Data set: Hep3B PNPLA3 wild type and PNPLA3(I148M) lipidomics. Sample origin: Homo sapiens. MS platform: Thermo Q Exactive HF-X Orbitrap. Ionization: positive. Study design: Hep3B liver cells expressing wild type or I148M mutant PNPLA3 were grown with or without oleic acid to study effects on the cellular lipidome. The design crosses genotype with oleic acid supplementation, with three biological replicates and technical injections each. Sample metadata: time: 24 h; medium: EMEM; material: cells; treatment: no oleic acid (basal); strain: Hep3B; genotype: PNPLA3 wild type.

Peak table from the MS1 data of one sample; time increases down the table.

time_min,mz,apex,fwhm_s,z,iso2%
0.87,226.9514,4.0e6,4,-,-
0.87,261.1308,3.7e6,8,1,-
0.87,305.1569,9.3e5,8,1,-
0.87,362.9261,7.8e5,6,-,-
0.87,294.9388,7.5e5,5,-,-
0.87,430.9137,7.5e5,7,-,-
0.87,202.1801,7.4e5,10,1,-
0.87,268.1039,6.8e5,11,-,-
0.88,414.3365,2.3e6,8,1,5
0.88,239.1488,1.3e6,15,-,-
0.90,231.1202,9.2e5,7,-,-
0.90,245.1359,8.8e5,6,-,-
0.91,213.1096,7.9e5,6,-,-
0.93,215.1254,4.6e6,7,1,-
0.93,271.1515,1.7e6,6,1,8
0.93,401.3266,1.4e6,7,2,-
0.93,400.3190,9.8e5,6,2,-
0.93,259.1515,8.5e5,7,-,-
0.93,256.1754,7.0e5,14,-,-
0.94,257.1358,1.7e6,5,1,6
0.94,233.0784,1.5e6,5,1,-
0.94,284.1181,9.1e5,7,1,-
0.94,209.2012,6.8e5,7,-,-
0.94,301.1621,6.0e5,5,-,-
0.96,398.3415,5.9e6,8,1,4
0.96,299.1100,4.3e6,6,1,-
0.96,331.2088,3.6e6,7,1,-
0.96,315.1776,1.7e6,6,1,19
0.96,229.1410,1.1e6,8,1,-
0.96,431.0945,7.7e5,7,1,-
0.96,267.1567,6.7e5,8,-,-
0.96,254.1362,5.8e5,6,-,-
0.96,448.2326,5.6e5,12,1,-
0.97,251.1852,3.7e6,8,1,-
0.97,225.1385,2.7e6,8,1,-
0.97,309.2269,1.1e6,8,1,9
0.97,277.1281,8.4e5,8,-,-
0.97,326.2535,7.3e5,8,1,-
0.97,268.2117,5.8e5,8,-,-
0.97,294.1545,5.8e5,8,-,-
0.99,439.3529,1.7e6,7,1,-
0.99,322.1859,1.0e6,8,1,-
0.99,429.1906,8.7e5,8,1,-
0.99,310.2221,7.2e5,7,-,-
0.99,228.1383,6.3e5,8,-,-
0.99,207.1591,6.1e5,8,-,-
0.99,293.1957,5.9e5,7,-,-
1.00,261.1096,4.1e6,8,1,-
1.00,259.1228,1.0e6,8,1,-
1.00,232.1906,5.9e5,8,-,-
1.00,447.2013,5.5e5,9,1,-
1.02,273.0908,7.9e5,8,-,-
1.02,306.2900,5.7e5,12,-,-
1.04,228.1957,1.4e6,9,1,-
1.08,357.9559,1.1e6,6,1,55
1.08,318.1908,8.7e5,8,-,-
1.08,297.1331,6.7e5,13,1,-
1.08,278.1536,6.2e5,8,-,-
1.08,340.2116,5.8e5,9,-,-
1.10,281.1381,3.4e6,10,1,-
1.10,514.3161,1.6e6,10,-,-
1.10,544.3630,1.4e6,9,1,-
1.10,294.2273,1.0e6,9,-,-
1.10,317.1358,7.4e5,10,-,-
1.12,453.1671,6.8e6,9,1,-
1.12,474.2846,3.9e6,9,1,6
1.12,488.2990,2.1e6,9,1,5
1.12,438.1965,2.0e6,10,-,-
1.12,338.2533,1.8e6,9,1,-
1.12,343.2088,7.1e5,10,-,-
1.15,488.2640,7.4e6,9,1,-
1.15,299.1827,1.6e6,9,1,-
1.15,446.2533,1.4e6,9,1,-
1.15,473.2642,1.2e6,9,1,-
1.15,365.3160,1.2e6,11,1,-
1.15,208.0394,6.9e5,310,-,-
1.15,321.2270,6.6e5,8,-,-
1.16,225.1960,1.2e6,7,1,-
1.18,353.0784,6.9e5,8,1,-
1.19,274.2739,4.0e6,279,1,-
1.19,332.1490,2.5e6,9,1,-
1.19,360.1802,2.5e6,9,1,-
1.19,315.1222,1.1e6,10,1,-
1.19,230.1903,8.3e5,5,1,-
1.21,331.2490,1.6e6,10,1,-
1.22,343.2953,1.9e6,8,1,-
1.24,240.2321,6.6e5,9,1,-
1.24,236.1434,5.6e5,6,1,-
1.25,288.2896,3.1e6,11,1,-
1.27,313.3212,4.9e6,11,1,-
1.27,467.3842,8.3e5,13,-,-
1.27,272.2583,8.0e5,9,1,-
1.37,250.1590,3.4e6,6,1,-
1.39,306.2638,4.4e6,8,1,2
1.39,785.6513,8.0e5,5,1,16
1.42,388.2117,5.2e6,11,1,4
1.43,381.1097,1.1e6,10,1,7
1.43,387.1913,1.0e6,10,1,-
1.43,254.2478,7.1e5,9,1,-
1.47,343.1539,2.9e6,10,1,4
1.47,430.3477,7.5e5,17,1,-
1.48,360.1804,4.2e6,10,1,4
1.48,288.2532,2.8e6,11,1,-
1.48,416.2065,6.1e5,10,1,-
1.51,264.1747,5.7e6,7,1,2
1.53,298.2740,1.6e6,8,1,-
1.53,280.2635,1.5e6,7,1,-
1.53,542.3243,8.0e5,9,1,6
1.53,232.1122,6.1e5,7,1,-
1.55,291.2317,8.2e5,11,1,-
1.56,267.1719,1.7e6,9,1,-
1.58,298.3468,8.9e5,13,1,-
1.59,324.2168,2.1e6,11,-,-
1.59,385.2735,9.3e5,6,1,-
1.62,371.3266,6.2e5,9,1,-
1.65,316.3209,6.8e5,12,1,-
1.65,378.3212,6.6e5,10,1,-
1.67,279.1590,5.9e6,10,1,2
1.67,301.1409,4.0e6,10,1,2
1.67,342.1675,1.0e6,10,1,-
1.67,317.1148,9.1e5,9,1,-
1.67,268.2634,7.2e5,11,1,-
1.67,579.2927,6.3e5,9,1,9
1.67,286.2739,6.1e5,11,1,-
1.67,323.1964,6.1e5,11,1,-
1.67,340.2304,5.7e5,8,1,-
1.73,468.3085,6.0e6,9,1,4
1.75,393.3291,5.9e5,12,1,-
1.78,568.3398,7.7e5,12,1,10
1.80,512.4157,1.5e6,47,1,7
1.80,468.3894,1.0e6,31,1,-
1.81,556.4418,1.5e6,47,1,8
1.81,644.4942,1.2e6,74,-,-
1.81,526.2928,7.7e5,7,1,-
1.81,732.5467,6.9e5,68,1,10
1.88,544.3397,1.9e6,12,1,6
1.88,452.2770,8.2e5,7,1,-
1.89,332.3310,2.7e6,12,1,4
1.89,425.2144,1.0e6,12,1,-
1.89,403.2325,8.7e5,12,1,-
1.91,502.2927,1.9e6,7,1,5
1.91,520.3398,1.3e6,19,1,6
2.08,482.3242,3.2e6,9,1,5
2.08,316.2845,1.1e6,11,1,-
2.08,790.5885,6.5e5,56,-,-
2.11,326.3780,1.8e6,14,1,-
2.13,746.5621,9.0e5,98,1,-
2.16,330.3366,9.7e5,11,1,-
2.19,339.2894,1.5e6,8,1,-
2.23,302.3053,2.2e6,8,1,-
2.25,508.3399,1.2e6,10,1,5
2.31,546.3555,6.4e5,20,1,7
2.44,482.4050,1.8e6,63,1,-
2.44,688.5203,1.5e6,12,1,-
2.44,394.3525,6.6e5,35,-,-
2.45,350.3262,1.1e6,20,1,-
2.45,527.4348,7.2e5,77,-,-
2.47,644.4941,1.8e6,12,1,9
2.47,333.2997,5.7e5,16,-,-
2.48,400.3419,4.4e6,7,1,4
2.50,600.4680,2.4e6,14,1,7
2.50,438.3788,1.2e6,35,-,-
2.50,311.2556,7.2e5,21,1,-
2.53,556.4417,2.8e6,15,1,8
2.54,478.3294,8.5e5,12,1,-
2.54,429.2611,8.4e5,14,1,-
2.56,534.2951,1.3e6,8,1,-
2.56,991.6718,8.5e5,6,1,21
2.56,286.3102,5.7e5,10,1,-
2.57,512.4156,3.3e6,15,1,6
2.57,493.1233,1.1e6,7,-,-
2.57,499.5875,1.1e6,8,-,-
2.57,502.3473,6.8e5,10,1,-
2.57,540.3773,6.7e5,4,-,-
2.59,949.6246,5.7e5,5,1,-
2.60,468.3893,3.1e6,15,1,6
2.60,313.2734,1.4e6,7,1,-
2.62,476.2745,1.3e6,7,1,-
2.62,436.2814,6.2e5,7,1,-
2.65,424.3630,2.7e6,7,1,33
2.65,540.4469,1.6e6,78,-,-
2.65,525.8577,6.4e5,10,-,-
2.66,672.5253,1.0e6,85,-,-
2.66,407.3362,5.6e5,8,-,-
2.68,469.3132,2.0e6,15,1,-
2.68,760.5786,6.9e5,59,-,-
2.69,380.3368,2.0e6,13,-,-
2.69,363.3102,1.0e6,14,1,-
2.71,567.3553,8.2e5,11,1,-
2.72,544.3371,2.2e6,12,1,-
2.72,594.3765,1.1e6,23,1,-
2.72,529.4357,9.6e5,9,-,-
2.72,550.3747,6.5e5,10,-,-
2.72,681.3428,6.0e5,21,-,-
2.74,336.3106,8.3e5,12,1,-
2.74,716.5514,8.0e5,51,-,-
2.74,509.3339,7.9e5,7,-,-
2.74,346.3328,5.9e5,7,1,-
2.74,246.2427,5.6e5,499,-,-
2.75,486.3457,1.0e6,7,-,-
2.77,360.3621,1.7e6,13,1,-
2.79,297.2403,6.7e5,13,-,-
2.80,628.4993,1.3e6,89,-,-
2.80,330.3000,7.2e5,12,-,-
2.83,420.3320,6.3e5,13,1,-
2.88,637.3052,1.4e6,11,1,7
2.88,603.4969,1.3e6,16,2,-
2.88,650.4386,7.2e5,15,1,10
2.90,654.3320,1.7e6,10,1,8
2.90,376.2633,1.1e6,12,1,-
2.90,402.6669,5.8e5,16,3,-
3.01,480.3450,2.3e6,13,1,-
3.04,470.2150,1.7e6,10,1,48
3.11,408.2931,4.3e6,10,1,3
3.12,622.4079,8.3e5,24,1,8
3.15,482.3609,2.5e6,12,1,6
3.23,468.3086,9.2e5,7,1,-
3.25,358.3679,1.1e6,11,1,-
3.29,666.4343,7.2e5,9,1,9
3.31,536.3712,9.2e5,13,1,5
3.32,508.3766,7.1e5,14,1,-
3.42,554.1762,1.6e6,7,1,32
3.42,371.1013,9.6e5,7,1,19
3.57,369.3840,7.5e5,10,1,-
3.66,716.5520,1.1e6,21,1,11
3.71,672.5257,1.7e6,22,1,10
3.75,628.4996,2.3e6,21,1,-
3.75,374.3629,6.1e5,11,1,-
3.79,428.3731,1.3e6,9,1,-
3.83,650.4390,5.8e6,25,1,9
3.83,584.4733,3.4e6,19,1,6
3.83,271.1515,5.6e5,43,1,-
3.89,540.4470,3.7e6,18,1,6
3.96,496.4207,3.6e6,16,1,7
3.96,527.8988,9.6e5,9,-,-
3.96,520.8779,9.1e5,9,-,-
3.96,506.3601,6.7e5,11,-,-
3.96,1047.7342,6.2e5,7,1,24
3.98,562.3266,1.4e6,9,1,-
3.98,530.3788,6.4e5,9,1,-
3.99,379.2815,2.2e6,9,1,-
4.01,676.4545,1.3e6,19,1,-
4.01,743.5604,9.7e5,5,1,-
4.01,352.2456,6.9e5,16,1,-
4.03,452.3942,2.5e6,15,1,-
4.03,504.3060,2.0e6,7,1,-
4.03,341.3049,1.6e6,6,1,-
4.03,464.3141,6.5e5,8,1,-
4.04,550.3866,4.9e6,13,1,6
4.04,290.2688,6.8e5,236,1,-
4.08,408.3681,1.9e6,14,1,5
4.08,391.3412,8.2e5,14,1,-
4.12,508.3399,1.1e6,8,1,-
4.16,364.3419,6.9e5,14,1,-
4.47,430.3640,2.6e6,13,1,4
4.47,228.1959,1.4e6,13,1,-
4.47,226.1802,1.2e6,12,1,-
4.47,408.3084,1.1e6,13,1,-
4.47,431.3845,9.3e5,13,1,-
4.47,209.1537,5.5e5,14,1,-
4.70,508.3763,1.1e6,21,1,-
4.75,466.3293,5.5e5,8,1,-
4.81,678.4703,5.6e5,25,1,-
4.86,628.1948,2.3e6,6,1,39
4.86,655.2057,5.5e5,6,1,35
4.89,510.3919,1.4e6,18,1,-
4.89,539.3902,8.0e5,15,1,-
4.93,538.3868,2.6e6,14,-,-
4.93,430.3640,1.5e6,13,1,5
4.93,228.1959,1.4e6,14,1,-
4.93,244.1908,7.3e5,14,1,-
4.93,431.3845,6.7e5,12,1,-
5.07,746.6674,1.7e6,24,-,-
5.27,284.2948,2.2e6,12,1,-
5.30,429.2105,1.5e6,13,1,10
5.32,424.2550,6.4e5,11,1,-
5.42,718.6460,1.2e6,72,1,13
5.44,665.5978,2.0e6,28,-,-
5.44,683.6084,1.7e6,33,-,-
5.49,745.6566,4.8e6,7,1,-
5.49,723.6010,3.5e6,42,1,13
5.49,747.6793,8.8e5,8,1,-
5.50,725.6875,8.1e5,8,1,-
5.56,435.3214,5.2e6,16,-,-
5.60,450.3574,2.1e6,16,-,-
5.63,436.3415,7.0e6,16,1,5
5.64,436.3249,1.5e6,16,-,-
5.70,798.5873,6.6e6,11,1,16
5.70,209.0808,2.4e6,12,1,-
5.70,520.4358,1.2e6,14,1,-
5.72,819.5166,4.0e6,12,1,20
5.72,464.3368,3.1e6,15,1,7
5.72,279.1589,2.1e6,12,1,-
5.72,464.3733,7.8e5,15,1,-
5.72,451.3611,6.8e5,16,-,-
5.72,490.3888,6.0e5,16,-,-
5.75,783.5742,8.1e5,6,1,-
5.87,393.2975,4.3e6,10,1,3
5.87,371.3154,1.4e6,12,1,-
5.88,388.3421,7.1e5,12,1,-
5.88,416.3732,6.3e5,8,1,-
6.02,552.4024,2.6e6,17,1,6
6.04,510.3555,7.2e5,8,1,-
6.14,760.6915,6.8e5,14,-,-
6.16,745.6565,7.4e6,28,1,-
6.16,703.6284,4.6e6,32,-,-
6.16,666.6012,1.0e6,29,-,-
6.16,747.6779,1.0e6,28,1,-
6.16,684.6118,9.0e5,30,-,-
6.16,739.5738,8.6e5,28,1,17
6.17,723.6009,6.3e6,29,1,13
6.19,699.6035,1.4e6,32,1,-
6.19,759.6722,8.3e5,18,1,-
6.20,704.6340,1.4e6,22,1,-
6.22,725.6876,1.6e6,22,1,12
6.23,367.3358,1.2e6,9,1,-
6.31,401.3413,1.1e6,7,1,-
6.36,955.7093,5.9e5,6,2,-
6.37,702.2140,3.6e6,6,1,51
6.37,729.2247,1.0e6,6,1,49
6.43,790.5888,7.5e5,115,1,-
6.45,658.5100,2.0e6,272,-,-
6.45,702.5365,1.4e6,330,1,-
6.47,743.6406,5.6e5,38,-,-
6.48,739.5732,1.1e6,63,-,-
6.48,700.6066,9.4e5,79,-,-
6.50,614.4838,2.4e6,272,1,-
6.50,759.6720,9.9e5,94,-,-
6.50,984.7300,5.8e5,7,2,-
6.51,747.6772,1.1e6,53,1,-
6.51,438.3789,8.9e5,373,1,-
6.51,721.5844,5.5e5,41,-,-
6.53,526.4313,2.5e6,382,-,-
6.53,719.6489,7.9e5,78,-,-
6.54,682.6536,5.0e6,77,1,4
6.57,312.3259,1.9e6,8,1,-
6.59,725.6874,1.7e6,36,1,-
6.60,703.6279,5.0e6,79,1,-
6.60,570.4576,2.6e6,269,1,8
6.60,482.4050,1.8e6,376,1,-
6.60,527.4347,7.8e5,72,1,-
6.60,740.5788,5.5e5,37,-,-
6.65,1013.7507,5.9e5,8,2,-
6.73,494.3602,1.8e6,8,1,-
6.80,701.1924,6.1e5,8,3,-
6.83,217.1046,6.4e5,193,-,-
6.86,482.3240,1.2e6,35,-,-
6.91,538.4232,1.4e6,17,1,-
6.97,720.5406,5.5e5,8,3,-
7.03,441.2973,5.9e6,33,1,5
7.03,457.2712,1.6e6,32,1,9
7.03,463.3532,1.3e6,27,-,-
7.03,859.6055,1.3e6,20,1,19
7.03,492.3681,6.5e5,34,1,-
7.03,478.3891,6.4e5,34,1,-
7.04,419.3153,5.7e6,33,1,5
7.04,464.3734,1.5e6,32,1,-
7.06,729.6501,1.3e6,35,1,-
7.09,699.6034,1.8e6,79,-,-
7.10,665.5976,2.6e6,78,1,-
7.10,683.6082,2.5e6,78,1,-
7.10,718.6459,1.6e6,78,-,-
7.10,760.6918,8.9e5,51,1,-
7.10,312.3259,6.9e5,7,1,-
7.10,352.2456,5.9e5,9,1,-
7.13,739.8868,5.7e5,8,3,-
7.22,338.3415,2.2e6,11,1,-
7.22,492.4023,1.1e6,10,1,-
7.22,470.4202,1.0e6,11,1,-
7.22,360.3233,7.3e5,9,1,-
7.34,647.5121,5.8e5,14,1,-
7.36,784.5121,6.5e5,6,1,-
7.39,776.2320,2.8e6,5,1,62
7.39,803.2425,9.7e5,5,1,54
7.44,889.4988,2.5e6,6,1,17
7.44,729.6503,1.1e6,32,1,16
7.44,849.5064,7.1e5,6,1,14
7.45,867.5168,4.8e6,6,1,16
7.51,772.5484,7.4e5,12,1,-
7.54,564.4023,8.4e5,7,1,-
7.56,810.5277,4.2e6,7,1,15
7.56,311.2579,1.9e6,12,1,-
7.56,793.5011,1.0e6,7,1,16
7.57,673.5281,2.0e6,14,1,10
7.57,606.4493,1.3e6,14,1,-
7.57,815.4835,6.1e5,7,1,14
7.65,650.4755,2.1e6,18,1,10
7.65,814.5593,1.2e6,13,1,22
7.70,538.3868,1.0e6,6,1,-
7.70,860.5438,8.5e5,7,1,-
7.71,580.4337,9.1e5,14,1,-
7.82,886.5592,1.8e6,6,1,17
7.87,836.5438,2.0e6,10,1,-
7.87,337.2736,9.9e5,23,1,-
8.14,661.5278,1.3e6,13,1,10
8.19,325.2736,6.5e5,10,1,-
8.20,824.5425,1.3e6,7,1,15
8.22,822.5645,1.1e6,15,1,-
8.22,862.5592,7.0e5,18,1,-
8.23,798.5641,3.6e6,22,1,-
